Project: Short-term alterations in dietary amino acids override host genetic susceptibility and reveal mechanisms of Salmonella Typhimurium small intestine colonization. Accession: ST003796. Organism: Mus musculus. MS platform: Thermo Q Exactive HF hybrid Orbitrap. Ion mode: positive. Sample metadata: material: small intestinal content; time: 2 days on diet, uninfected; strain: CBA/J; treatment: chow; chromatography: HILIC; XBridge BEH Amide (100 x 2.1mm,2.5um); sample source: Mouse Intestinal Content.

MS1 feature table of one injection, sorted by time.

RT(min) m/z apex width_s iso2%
8.74 356.1925 6.3e5 8 -
8.75 269.1130 1.9e6 6 -
8.75 179.6271 6.8e5 6 -
8.75 253.0929 1.2e6 4 -
8.75 330.1768 7.7e5 7 -
8.75 358.2466 6.9e5 6 -
8.75 317.2181 6.2e5 4 -
8.75 572.3397 5.6e5 6 -
8.76 365.0639 5.5e5 5 -
8.76 363.1506 4.3e5 6 -
8.76 343.2337 4.3e5 7 -
8.77 175.1441 2.1e6 6 -
8.77 788.3412 1.5e6 4 8
8.77 352.1976 1.1e6 20 -
8.77 161.1284 9.2e5 5 -
8.77 265.1293 1.2e6 6 -
8.77 625.8218 1.2e6 5 -
8.77 435.2017 7.6e5 4 -
8.77 402.2708 5.8e5 4 -
8.78 306.1293 9.7e5 8 -
8.79 341.1816 1.4e6 5 -
8.79 265.6557 9.0e5 5 -
8.79 287.1235 5.7e5 5 -
8.79 391.1863 4.9e5 7 -
8.79 445.2765 4.9e5 5 -
8.79 440.2249 4.7e5 6 -
8.79 696.3304 4.6e5 6 -
8.79 277.1028 2.0e6 5 -
8.79 337.1437 1.9e6 6 -
8.79 375.2235 1.7e6 6 -
8.79 626.3234 8.1e5 5 -
8.79 886.5054 5.9e5 6 -
8.79 333.1401 4.2e5 5 -
8.80 328.1058 6.4e5 29 -
8.80 553.2613 5.5e5 9 -
8.80 315.1659 1.6e6 6 -
8.80 163.0713 1.0e6 4 -
8.80 874.4153 4.9e5 4 -
8.80 262.1032 3.3e6 11 -
8.80 304.1501 1.6e6 5 -
8.80 375.1983 7.4e5 5 -
8.81 74.0964 3.6e6 25 -
8.81 575.2981 9.3e5 5 -
8.82 873.4131 9.4e5 5 -
8.82 756.3941 7.7e5 6 -
8.82 365.1817 2.1e6 5 -
8.82 204.0979 1.5e6 5 -
8.82 235.0924 1.1e6 6 -
8.83 244.1291 7.4e5 7 -
8.83 217.0819 6.6e5 7 -
8.83 575.7998 6.1e5 5 -
8.83 304.1613 1.7e6 5 -
8.84 528.2409 5.5e5 7 -
8.84 347.2286 9.6e5 6 -
8.84 320.1450 7.7e5 8 -
8.84 757.0628 6.3e5 6 -
8.84 205.0819 2.0e6 5 -
8.85 331.2337 1.8e6 5 -
8.86 190.1631 1.7e6 5 -
8.86 118.0861 7.4e5 73 -
8.86 347.1923 6.5e5 5 -
8.87 879.9433 1.2e6 5 -
8.87 982.4801 1.3e6 5 -
8.87 374.2397 1.2e6 5 -
8.88 187.0714 4.2e5 8 -
8.88 194.6314 5.2e5 5 -
8.89 415.1934 3.3e6 5 2
8.89 234.1084 2.6e6 5 -
8.89 981.9785 1.3e6 6 -
8.89 185.1159 5.4e5 8 -
8.89 189.1347 6.5e5 4 -
8.90 373.2443 1.6e6 6 -
8.90 258.1084 1.4e6 6 -
8.91 259.1401 3.5e6 6 -
8.91 872.9488 9.0e5 4 -
8.91 187.1260 8.2e5 6 -
8.91 795.3627 5.7e5 6 -
8.91 572.3302 4.3e5 6 -
8.91 444.2583 5.5e5 9 -
8.91 257.1243 1.2e6 5 -
8.91 344.1563 8.3e5 9 -
8.91 369.2243 5.5e5 10 -
8.91 336.1399 4.3e5 5 -
8.92 871.9460 1.9e6 4 -
8.92 286.6687 1.1e6 4 -
8.92 317.2182 6.6e5 5 -
8.92 398.1852 4.9e5 5 -
8.93 417.2705 8.8e5 6 -
8.93 97.0286 8.1e5 5 -
8.94 189.1710 2.2e6 5 -
8.94 487.1656 4.8e5 5 -
8.94 476.1985 4.4e5 9 -
8.94 527.1582 3.5e6 7 5
8.94 325.1128 3.1e6 5 -
8.94 343.1233 1.8e6 5 -
8.94 505.1761 1.8e6 5 4
8.94 127.0389 1.1e6 5 -
8.94 303.1185 9.5e5 6 9
8.94 85.0288 8.1e5 5 -
8.94 342.1393 7.6e5 5 -
